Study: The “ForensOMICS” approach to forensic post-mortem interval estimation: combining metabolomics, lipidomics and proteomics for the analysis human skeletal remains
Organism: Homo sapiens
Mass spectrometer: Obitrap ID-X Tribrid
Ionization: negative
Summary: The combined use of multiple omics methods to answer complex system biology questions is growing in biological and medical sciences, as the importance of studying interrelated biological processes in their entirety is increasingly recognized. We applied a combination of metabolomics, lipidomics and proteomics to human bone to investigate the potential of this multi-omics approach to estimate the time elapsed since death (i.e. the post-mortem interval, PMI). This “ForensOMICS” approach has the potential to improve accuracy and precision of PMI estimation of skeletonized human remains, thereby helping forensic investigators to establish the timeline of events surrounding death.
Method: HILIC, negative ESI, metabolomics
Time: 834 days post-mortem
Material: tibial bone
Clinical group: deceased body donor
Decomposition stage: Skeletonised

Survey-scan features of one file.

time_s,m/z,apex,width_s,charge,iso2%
174,599.327,3.0e4,15,-,-
174,358.149,2.4e4,12,-,-
175,614.523,1.3e5,8,1,21
175,370.295,1.1e5,6,1,-
175,563.502,1.1e5,6,-,-
175,727.607,1.0e5,8,1,-
175,633.340,6.5e4,12,1,-
175,676.389,6.4e4,8,-,-
175,360.266,6.4e4,4,-,-
175,590.279,5.5e4,7,1,-
175,494.151,5.5e4,19,1,-
175,606.438,4.7e4,5,-,-
175,431.190,4.5e4,13,-,-
175,379.177,4.4e4,6,-,-
175,1051.676,3.5e4,5,1,-
175,567.086,3.4e4,6,1,-
175,586.324,3.0e4,9,-,-
175,447.135,3.0e4,11,-,-
175,573.061,2.6e4,4,3,-
175,571.397,2.6e4,6,-,-
175,366.225,2.4e4,6,-,-
175,495.300,9.5e4,5,1,-
175,811.539,5.4e4,5,1,-
175,625.448,3.3e4,16,-,-
176,496.374,1.0e5,5,1,-
176,487.346,4.1e4,9,-,-
176,581.426,4.0e4,6,-,-
176,356.258,3.7e4,7,-,-
176,683.154,3.4e4,9,-,-
177,486.345,5.3e4,5,-,-
177,564.505,4.4e4,6,-,-
177,580.384,3.3e4,8,-,-
177,488.343,2.7e4,6,-,-
177,685.560,4.6e4,8,1,-
177,697.465,3.9e4,8,-,-
177,479.318,3.7e4,8,-,-
177,591.461,3.5e4,12,-,-
177,417.285,3.3e4,10,-,-
177,643.374,2.9e4,6,-,-
177,537.199,2.8e4,9,-,-
177,501.391,2.6e4,7,-,-
178,577.481,8.0e4,18,-,-
178,513.364,7.4e4,5,1,-
178,811.572,6.1e4,6,1,40
178,387.201,5.0e4,5,-,-
178,682.481,4.3e4,6,-,-
178,610.350,4.3e4,5,-,-
178,366.086,3.8e4,13,-,-
178,547.179,3.7e4,6,-,-
178,615.166,3.5e4,8,-,-
178,835.165,3.4e4,6,1,65
178,935.572,3.2e4,7,1,-
178,607.442,3.2e4,8,-,-
178,512.430,3.2e4,6,-,-
178,598.416,3.0e4,8,-,-
178,577.445,3.0e4,5,-,-
178,695.403,2.7e4,7,-,-
178,819.582,1.1e5,9,1,-
178,369.084,5.9e4,14,-,-
178,627.053,2.7e4,3,-,-
178,697.409,2.6e4,11,-,-
179,491.322,2.7e4,6,-,-
179,774.375,2.4e4,28,-,-
180,645.128,6.9e4,6,1,81
180,933.559,3.5e4,8,-,-
180,387.095,3.0e4,6,-,-
180,772.374,7.8e4,25,-,-
180,1123.807,3.3e4,3,-,-
180,821.471,2.5e4,9,-,-
181,809.553,5.5e4,7,-,-
181,467.336,4.6e4,6,1,-
181,672.147,4.2e4,6,1,48
181,491.317,3.9e4,6,-,-
181,1065.694,3.4e4,6,-,-
181,578.484,2.9e4,16,-,-
181,795.456,2.6e4,4,-,-
181,726.384,4.9e4,20,-,-
181,950.592,3.6e4,11,-,-
182,377.163,7.0e4,7,1,-
182,773.375,5.7e4,20,-,-
182,465.356,4.1e4,6,-,-
182,993.566,3.1e4,8,-,-
182,383.145,3.0e4,22,-,-
182,537.378,2.9e4,8,-,-
182,1066.696,3.0e4,5,-,-
183,825.583,6.7e4,12,1,45
183,730.327,5.3e4,26,-,-
184,419.351,7.6e4,6,1,-
184,501.310,6.1e4,6,1,-
184,852.603,3.2e4,8,1,-
184,903.599,2.8e4,8,-,-
184,584.401,2.4e4,5,-,-
184,625.369,2.8e4,6,-,-
184,727.387,2.7e4,25,-,-
185,567.410,7.2e4,6,1,-
185,949.588,5.1e4,10,-,-
185,483.300,3.6e4,5,-,-
185,724.809,2.9e4,21,-,-
185,681.387,2.7e4,7,-,-
185,783.538,2.7e4,5,1,-
185,810.557,2.7e4,11,-,-
185,833.597,1.1e5,11,1,-
185,929.574,4.8e4,5,1,-
185,500.360,3.4e4,5,1,-
185,556.878,3.2e4,9,2,-
186,510.389,6.6e4,6,1,-
186,527.379,4.7e4,5,1,-
186,624.366,3.7e4,7,2,-
186,508.874,3.7e4,19,-,-
187,805.173,5.9e4,5,-,-
187,655.419,5.7e4,5,1,-
187,947.574,5.3e4,7,-,-
187,994.581,3.9e4,7,-,-
187,601.466,6.2e4,8,1,-
187,507.440,4.5e4,8,1,-
187,576.861,3.3e4,21,-,-
187,385.330,2.9e4,13,-,-
187,464.312,2.4e4,7,-,-
188,977.594,4.8e4,5,1,-
188,657.433,4.4e4,6,-,-
188,967.566,3.7e4,5,-,-
188,667.463,8.8e4,6,1,-
188,823.569,5.7e4,9,1,-
188,369.299,5.6e4,7,-,-
188,881.170,4.3e4,5,1,88
188,948.576,3.0e4,8,-,-
188,806.174,2.9e4,7,-,-
188,781.439,2.6e4,6,1,-
189,559.345,1.0e5,20,-,-
189,549.450,5.2e4,7,1,-
189,850.588,2.8e4,11,-,-
189,644.849,2.7e4,18,-,-
190,493.334,4.9e4,6,1,-
190,459.346,2.8e4,9,-,-
190,662.472,2.5e4,8,-,-
190,749.465,6.5e4,6,-,-
190,412.121,5.5e4,21,1,-
190,807.582,5.1e4,9,1,-
190,720.489,3.5e4,6,-,-
190,448.848,2.9e4,13,-,-
191,698.468,1.1e5,9,-,-
191,369.169,1.0e5,5,1,-
191,530.256,9.2e4,5,1,-
191,484.266,4.0e4,5,-,-
191,517.298,4.0e4,22,-,-
191,635.471,3.2e4,6,-,-
191,645.298,2.8e4,7,-,-
191,354.242,4.8e4,6,1,-
191,718.853,3.4e4,19,-,-
191,488.322,3.1e4,14,-,-
191,406.250,3.1e4,5,-,-
192,521.292,5.7e4,5,1,25
192,509.292,3.9e4,5,-,-
192,451.341,3.6e4,8,-,-
192,797.553,3.3e4,8,-,-
193,997.553,1.2e5,5,1,50
193,381.336,1.1e5,19,-,-
193,575.466,9.4e4,10,1,-
193,633.298,5.2e4,6,1,30
193,1075.568,3.9e4,5,1,-
193,488.891,2.8e4,25,-,-
193,446.261,2.5e4,19,-,-
193,1127.640,7.5e4,6,1,25
193,560.347,3.6e4,22,-,-
193,1121.560,2.7e4,5,-,-
194,536.311,1.0e5,5,1,-
194,699.466,7.0e4,9,-,-
194,961.576,5.7e4,5,1,-
194,399.263,3.5e4,5,-,-
194,535.383,3.1e4,23,-,-
194,775.482,4.6e4,6,1,-
194,579.424,2.9e4,7,-,-
195,821.471,9.2e4,5,1,22
195,445.258,8.8e4,26,-,-
195,521.326,2.4e4,6,-,-
195,521.383,8.8e4,6,1,-
195,724.484,5.9e4,6,1,-
195,459.284,5.2e4,7,1,-
195,556.271,3.5e4,6,1,-
195,805.371,3.0e4,7,-,-
195,700.468,2.5e4,7,-,-
195,413.337,2.5e4,10,-,-
196,737.384,4.4e4,6,-,-
196,487.331,2.8e4,5,-,-
197,513.346,6.1e4,8,1,-
197,574.326,4.5e4,8,-,-
197,621.458,2.8e4,12,-,-
197,669.397,6.6e4,6,1,-
197,1183.917,6.4e4,3,1,-
197,536.423,5.0e4,6,-,-
197,739.521,3.6e4,6,-,-
198,650.866,5.1e4,23,-,-
198,618.400,3.2e4,6,-,-
198,807.476,2.5e4,5,-,-
198,734.505,9.7e4,6,1,14
198,620.454,6.4e4,11,-,-
198,530.300,5.4e4,4,-,-
198,677.431,5.3e4,6,1,-
198,382.339,2.9e4,19,-,-
199,546.295,9.2e4,6,1,-
200,649.487,5.4e4,7,1,-
200,789.497,4.8e4,12,1,-
200,807.583,4.2e4,8,-,-
200,551.465,2.6e4,13,-,-
201,531.322,8.3e4,7,1,-
201,934.763,3.8e4,3,-,-
201,849.199,3.4e4,5,1,89
201,557.455,2.9e4,17,-,-
201,479.409,2.4e4,6,-,-
202,409.367,1.0e5,6,1,-
202,561.303,5.5e4,6,-,-
202,494.150,5.1e4,11,1,-
202,583.213,3.9e4,11,-,-
202,686.428,3.7e4,11,-,-
202,753.156,3.3e4,9,-,-
202,759.173,2.8e4,6,-,-
202,1034.602,1.3e5,14,-,-
202,959.774,1.2e5,3,1,20
202,691.535,1.2e5,5,1,19
202,499.331,1.1e5,12,1,-
202,511.174,1.1e5,11,-,-
202,439.282,1.1e5,5,1,40
202,395.264,1.0e5,8,-,-
202,468.310,1.0e5,8,-,-
202,641.374,9.6e4,12,-,-
202,381.193,9.2e4,5,1,-
202,483.326,9.1e4,5,1,-
202,729.623,8.6e4,4,1,72
202,519.321,8.1e4,6,1,-
202,731.439,7.6e4,13,1,-
202,753.537,7.5e4,6,1,24
202,592.295,6.6e4,5,1,-
202,431.191,6.6e4,5,-,-
202,397.087,6.4e4,5,-,-
202,688.389,6.3e4,9,1,-
202,438.287,6.1e4,7,-,-
202,685.169,5.8e4,6,-,-
202,396.257,5.8e4,5,-,-
202,517.472,5.5e4,5,-,-
202,538.327,5.4e4,4,1,-
202,839.572,5.4e4,6,-,-
202,1023.571,5.3e4,11,-,-
202,451.175,5.1e4,5,-,-
202,933.759,5.0e4,4,-,-
202,549.195,4.6e4,6,-,-
202,773.486,4.6e4,9,-,-
202,479.372,4.5e4,5,-,-
202,650.534,4.5e4,5,-,-
202,618.351,4.1e4,9,-,-
202,534.283,4.1e4,6,-,-
202,560.309,4.0e4,6,-,-
202,557.336,4.0e4,8,1,-
202,625.260,3.9e4,11,-,-
202,377.299,3.8e4,12,-,-
202,988.618,3.8e4,4,-,-
202,1051.602,3.7e4,13,-,-
202,661.399,3.5e4,8,-,-
202,572.341,3.2e4,6,-,-
202,528.290,3.2e4,8,-,-
202,413.220,3.2e4,3,-,-
202,687.577,3.1e4,4,-,-
202,740.602,3.1e4,5,-,-
202,477.156,2.8e4,8,-,-
202,815.525,2.8e4,6,-,-
202,651.459,2.7e4,3,-,-
202,613.444,2.7e4,6,-,-
202,829.542,2.6e4,6,-,-
202,511.309,2.5e4,5,-,-
203,648.368,9.3e4,13,-,-
203,411.383,7.8e4,6,1,-
203,536.197,6.9e4,11,1,-
203,380.294,6.5e4,6,1,-
203,600.373,5.8e4,9,-,-
203,1142.658,5.3e4,5,-,-
203,544.420,5.0e4,4,-,-
203,617.182,4.9e4,7,-,-
203,402.162,4.5e4,4,-,-
203,666.452,2.9e4,4,-,-
203,780.561,2.7e4,7,-,-
203,375.256,2.7e4,9,-,-
203,556.316,2.7e4,5,-,-
203,447.134,2.5e4,7,-,-
203,743.506,2.5e4,5,-,-
204,675.502,8.5e4,6,1,-
204,606.322,5.7e4,7,-,-
204,961.576,5.2e4,5,1,-
204,639.381,4.1e4,8,1,-
204,650.367,3.6e4,14,-,-
204,543.488,3.5e4,5,1,-
204,377.243,3.2e4,16,-,-
204,987.612,3.1e4,3,-,-
204,559.306,3.1e4,8,-,-
204,586.325,3.1e4,7,1,-
204,396.846,2.6e4,13,-,-
204,503.406,1.3e5,8,1,-
204,527.288,6.8e4,6,-,-
204,439.352,6.2e4,9,-,-
204,1021.599,5.8e4,6,-,-
204,384.289,5.7e4,11,-,-
204,411.268,5.1e4,6,-,-
204,1035.604,4.8e4,15,-,-
204,572.311,4.6e4,4,-,-
204,835.612,4.3e4,7,1,-
204,512.176,3.9e4,8,-,-
204,601.375,3.8e4,9,-,-
204,707.368,3.7e4,6,-,-
204,608.319,3.4e4,7,-,-
204,390.902,3.0e4,10,-,-
204,404.289,2.9e4,12,-,-
204,528.164,2.9e4,12,-,-
204,1037.604,2.8e4,7,-,-
204,586.358,2.7e4,9,-,-
204,385.937,2.7e4,8,-,-
204,1038.593,2.7e4,5,-,-
204,467.334,2.6e4,9,-,-
205,730.436,1.3e5,11,-,-
205,947.774,9.9e4,5,1,20
205,675.387,9.5e4,14,1,-
205,660.399,9.0e4,10,-,-
205,435.382,8.8e4,6,1,-
205,772.483,8.4e4,7,-,-
205,494.359,8.2e4,11,-,-
205,993.657,7.8e4,9,1,-
205,517.388,6.9e4,6,1,44
205,1141.655,6.4e4,6,-,-
205,763.574,6.4e4,11,-,-
205,683.421,6.1e4,11,1,32
205,469.127,6.1e4,9,1,-
205,1050.591,5.8e4,8,-,-
205,571.394,5.2e4,9,1,-
205,649.371,5.1e4,9,-,-
205,825.557,5.0e4,6,1,-
205,983.628,5.0e4,10,1,45
205,422.111,4.3e4,9,-,-
205,415.232,3.5e4,6,-,-
205,623.473,3.5e4,5,-,-
205,840.573,3.4e4,7,-,-
205,547.352,3.1e4,5,-,-
205,779.550,3.1e4,3,-,-
205,510.388,2.8e4,5,-,-
205,515.349,2.7e4,6,-,-
205,489.342,2.7e4,5,-,-
205,1143.661,2.7e4,4,-,-
205,1075.570,2.7e4,6,-,-
205,484.433,2.5e4,6,-,-
205,612.390,2.5e4,9,-,-
205,427.352,1.2e5,5,1,-
205,663.503,7.9e4,5,1,-
205,368.294,6.5e4,5,1,-
205,642.376,5.5e4,11,-,-
205,681.479,3.8e4,6,-,-
205,833.598,3.6e4,11,-,-
205,509.383,3.2e4,8,-,-
205,545.337,2.9e4,5,1,-
205,417.323,2.8e4,5,-,-
206,362.282,8.3e4,6,-,-
206,644.381,4.0e4,9,-,-
206,444.342,3.7e4,5,-,-
206,760.521,3.5e4,11,-,-
206,425.337,3.5e4,4,-,-
206,452.311,3.3e4,12,-,-
206,364.278,2.7e4,5,-,-
207,372.310,1.1e5,6,1,-
207,1026.682,8.5e4,5,1,-
207,748.521,8.0e4,6,1,-
207,382.273,3.5e4,8,-,-
207,366.279,2.4e4,8,-,-
208,469.320,1.1e5,6,1,-
208,777.497,1.1e5,6,1,12
208,772.374,9.4e4,8,-,-
208,712.519,5.4e4,5,-,-
208,366.086,3.9e4,11,-,-
208,774.376,2.7e4,19,-,-
208,687.378,2.5e4,4,-,-
208,909.183,2.5e4,5,-,-
209,809.471,3.0e4,5,1,-
209,445.320,4.5e4,6,1,-
209,370.339,3.5e4,12,-,-
209,515.326,2.8e4,6,-,-
210,480.440,7.1e4,7,-,-
211,746.165,1.2e5,5,1,62
211,387.095,3.7e4,6,-,-
211,719.147,1.1e5,5,1,90
211,689.518,4.5e4,7,1,-
211,403.262,3.9e4,7,1,-
211,747.525,2.9e4,18,-,-
211,354.242,2.9e4,4,-,-
211,509.447,2.6e4,5,-,-
212,774.536,9.3e4,6,1,-
212,481.442,2.9e4,5,-,-
212,1022.601,6.2e4,7,1,-
212,658.431,3.4e4,7,-,-
213,487.331,3.6e4,7,-,-
213,660.457,2.6e4,9,-,-
213,369.336,1.3e5,20,-,-
213,829.540,4.4e4,5,1,-
213,533.337,3.7e4,6,-,-
213,754.521,2.5e4,6,-,-
214,497.315,5.1e4,6,1,-
214,763.461,3.7e4,7,-,-
